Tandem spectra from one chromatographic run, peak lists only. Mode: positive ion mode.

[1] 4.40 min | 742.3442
LARGE (>20%): 494.1911,495.1970,742.3478 | SMALL (<20%): 255.1105,273.1565,327.0995,452.1877,453.1812,496.1985,530.9611,600.2767,617.2510,618.2689,619.2716,724.3256,727.3456

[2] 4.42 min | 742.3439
LARGE (>20%): 494.1916,495.1983,742.3463 | SMALL (<20%): 155.0862,157.0972,273.1589,281.1603,284.1173,298.1487,299.1408,301.1536,303.1690,313.1616,408.1903,434.1571,452.1749,453.1808,476.1833,496.1984,497.2045,545.2381,600.2451,617.2565,618.2597,619.2679,665.3643,724.3556,725.3425

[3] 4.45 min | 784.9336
LARGE (>20%): 199.1781,227.1740,326.2432,327.2473,397.3185,425.3127,426.3153,489.3053,491.2513,560.3823,588.3766,589.3757,784.9371 | SMALL (<20%): 86.0951,199.1439,200.1822,213.1575,228.1767,263.1381,362.2058,376.2246,398.3215,469.2527,475.2908,476.2951,490.3098,491.7523,543.3506,561.3820,572.7814,573.2840,622.3188,671.8514,672.3497,698.3626,702.4045

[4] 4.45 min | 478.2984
LARGE (>20%): 380.3308 | SMALL (<20%): 124.0739,183.1181,190.0879,243.1462,295.1417,325.1197,346.0965,358.1487,359.1549,365.1119,381.3376,382.3445,398.3383,399.3440,478.2975

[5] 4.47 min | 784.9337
LARGE (>20%): 199.1795,227.1747,326.2440,327.2458,397.3172,425.3125,489.3047,588.3755,589.3804,784.9357 | SMALL (<20%): 86.0940,199.1453,200.1851,228.1794,312.2260,313.1545,362.2080,390.2382,426.3157,469.2565,475.2921,476.2913,490.3066,491.2510,491.7514,492.2539,543.3531,560.3830,561.3805,572.7825,573.2855,671.8501,672.3506,672.8437,698.3683,702.3955

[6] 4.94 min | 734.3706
LARGE (>20%): 307.1205,432.2072,433.2106 | SMALL (<20%): 166.0850,303.1686,305.1055,430.1898,431.1820,434.2041,609.2765,644.0285,734.3618

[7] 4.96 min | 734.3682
LARGE (>20%): 307.1222,432.2069,433.2050 | SMALL (<20%): 144.0776,177.1129,180.1008,210.1176,221.1353,303.1683,305.1047,308.1267,430.1892,431.1963,434.2043,435.2108,609.2958,734.3653

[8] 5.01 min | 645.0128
LARGE (>20%): 89.0576,102.0654,124.0790,133.0847,146.0911,166.0909,168.1046,177.1093,188.1023,645.0165 | SMALL (<20%): 87.0416,113.0573,131.0694,144.0777,178.1110,193.1097,199.1223,210.1104,221.1222,232.1271,243.1198,254.1453,265.1601,287.1450,388.1120,478.2632

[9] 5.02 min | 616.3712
LARGE (>20%): 87.0416,89.0573,133.0845,133.1057,177.1142,494.2272,545.0272,555.2644,587.2880,588.2878,596.3805

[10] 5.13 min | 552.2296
LARGE (>20%): 395.2242,413.2350,414.2352,431.2451,493.1912,494.1938,511.2024,512.2083,529.2136 | SMALL (<20%): 95.0834,107.0858,109.0986,149.1301,172.9394,201.1619,236.9724,396.2247,415.2332,429.1258,432.2504,449.2591,495.1970,513.2067,530.2168

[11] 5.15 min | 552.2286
LARGE (>20%): 395.2252,413.2356,414.2386,431.2445,493.1939,511.2026,529.2109 | SMALL (<20%): 331.1549,357.2805,396.2249,415.2363,432.2508,449.2535,494.1924,495.2198,512.2030,513.2011,530.2194

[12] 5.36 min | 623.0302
LARGE (>20%): 477.9883,540.0049,558.0170,623.0327 | SMALL (<20%): 125.9900,248.9774,289.9422,331.9530,351.9574,352.9522,353.9591,393.9687,413.9761,415.9730,455.9864,475.9946,541.0071,559.0222

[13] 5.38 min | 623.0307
LARGE (>20%): 393.9699,477.9887,540.0052,558.0183,623.0311 | SMALL (<20%): 125.9885,331.9515,353.9573,413.9783,415.9723,455.9865,457.9824,475.9929,541.0065,559.0180

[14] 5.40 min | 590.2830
LARGE (>20%): 180.1004,303.1703 | SMALL (<20%): 166.0843,181.1041,304.1692,343.1614,344.1758,468.2514

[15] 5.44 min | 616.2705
LARGE (>20%): 136.9180,164.9250,172.9415,177.9490,195.9615,395.2254,396.2270,413.2350,414.2459,431.2497,493.1918,494.1950,511.1988,540.0103,558.0208 | SMALL (<20%): 149.1293,154.9302,190.9557,198.8823,201.1628,202.0833,213.9717,220.9333,231.9803,254.9830,313.1535,349.0595,357.0684,393.9542,415.9770,432.2492,475.9956,477.9841,495.1883,512.2101,534.2186

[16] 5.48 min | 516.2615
LARGE (>20%): 429.2318,447.2369,465.2525,466.2559 | SMALL (<20%): 129.0708,145.0975,147.1157,159.1148,163.1422,234.1299,255.2111,365.3125,366.3181,369.2121,383.3333,384.3376,401.3355,413.2404,430.2315,431.2445,445.2297,448.2411,449.2473,463.2866,464.2979,465.6561,467.2628,483.2682,513.2478

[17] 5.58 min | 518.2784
LARGE (>20%): 395.2246,413.2327,431.2432,447.2413,449.2576 | SMALL (<20%): 203.1376,230.2547,396.2232,414.2398,432.2482,433.2493,436.2520,442.0753,451.2609,465.2449,467.2447,518.2845

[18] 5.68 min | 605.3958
LARGE (>20%): 355.2616,373.2718,374.2756,391.2836,401.2536,401.7553,410.2566,410.7599,411.2625,605.3960 | SMALL (<20%): 149.1309,180.0993,290.0773,309.2551,310.2652,337.2513,338.2640,340.2516,356.2628,357.2827,375.2779,392.2527,392.2854,392.7444,393.2504,402.2545,411.7488,412.7523,413.2644,419.2610,430.7719,465.2497,536.5957,559.1935,577.2020,596.9054

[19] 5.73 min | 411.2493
LARGE (>20%): 411.2487 | SMALL (<20%): 67.0570,81.0675,107.0856,121.0973,129.1031,145.0999,147.1134,181.0868,213.1604,309.2552,355.2632,409.2159

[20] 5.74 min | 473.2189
LARGE (>20%): 427.2147,445.2268,446.2278,463.2400 | SMALL (<20%): 87.0436,174.1018,304.2578,322.2537,325.2387,385.9441,411.2131,411.2607,412.2536,428.2174,429.2263,433.2379,434.2280,435.2480,436.2594,447.2369,464.2399,471.3013

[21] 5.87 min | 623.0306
LARGE (>20%): 477.9874,540.0059,558.0199,623.0306 | SMALL (<20%): 287.9466,289.9404,331.9537,351.9599,373.9631,393.9731,395.9658,413.9764,415.9761,455.9873,456.9957,475.9920,541.0103

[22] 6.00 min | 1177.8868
LARGE (>20%): 357.2778,358.2820,375.2886,785.5931,786.5983 | SMALL (<20%): 376.2913,393.2997,767.5857,768.5896,783.5769,784.5829,787.6011

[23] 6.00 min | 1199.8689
LARGE (>20%): 413.2662,415.2817,416.2860,807.5756,808.5797 | SMALL (<20%): 414.2704,417.2893,433.2913,434.2981,805.5610,806.5648,809.5764

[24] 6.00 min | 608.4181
LARGE (>20%): 357.2776,358.2824,411.2663 | SMALL (<20%): 339.2700,359.2846,402.2598,403.2704,410.2546,410.7605,411.7679,412.2697,429.2321,431.2481,447.2424,449.2522,467.2644,608.4215

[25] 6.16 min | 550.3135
LARGE (>20%): 532.3010,550.3143 | SMALL (<20%): 149.0922,154.9555,176.0309,183.1230,213.9336,397.2721,514.2862,533.3060,547.3016,547.3648

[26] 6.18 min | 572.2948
LARGE (>20%): 572.2959 | SMALL (<20%): 313.2744,314.2736,439.9512,488.9529,492.3145,528.3101,534.2742,554.2861,570.2805,570.3956

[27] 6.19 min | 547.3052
LARGE (>20%): 339.2712,492.3109,493.3079,528.3340,532.3077,545.3477 | SMALL (<20%): 175.1473,184.0743,325.1933,355.0864,443.7678,471.3650,494.3164,510.3203,520.2824,520.8102,527.3577,529.3720,544.2471,547.2987

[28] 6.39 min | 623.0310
LARGE (>20%): 455.9866,477.9870,540.0062,558.0178,623.0324 | SMALL (<20%): 125.9915,331.9541,351.9549,393.9720,413.9737,415.9742,475.9929,478.9931,541.0092,559.0176,602.0250

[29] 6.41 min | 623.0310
LARGE (>20%): 477.9912,540.0042,623.0323 | SMALL (<20%): 125.9897,331.9530,351.9657,393.9701,413.9752,415.9735,455.9858,475.9919,541.0142,558.0150

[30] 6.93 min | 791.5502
LARGE (>20%): 415.2513,433.2632,451.2744,452.2758,791.5517 | SMALL (<20%): 416.2544,434.2659,453.2751

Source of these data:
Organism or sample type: Homo sapiens
Instrument: maXis
Preparation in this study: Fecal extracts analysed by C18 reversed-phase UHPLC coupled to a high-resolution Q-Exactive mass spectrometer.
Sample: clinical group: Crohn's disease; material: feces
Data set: IBD Severity Part 2 Human Samples
Tags: Human, IBD, Fecal, Serum
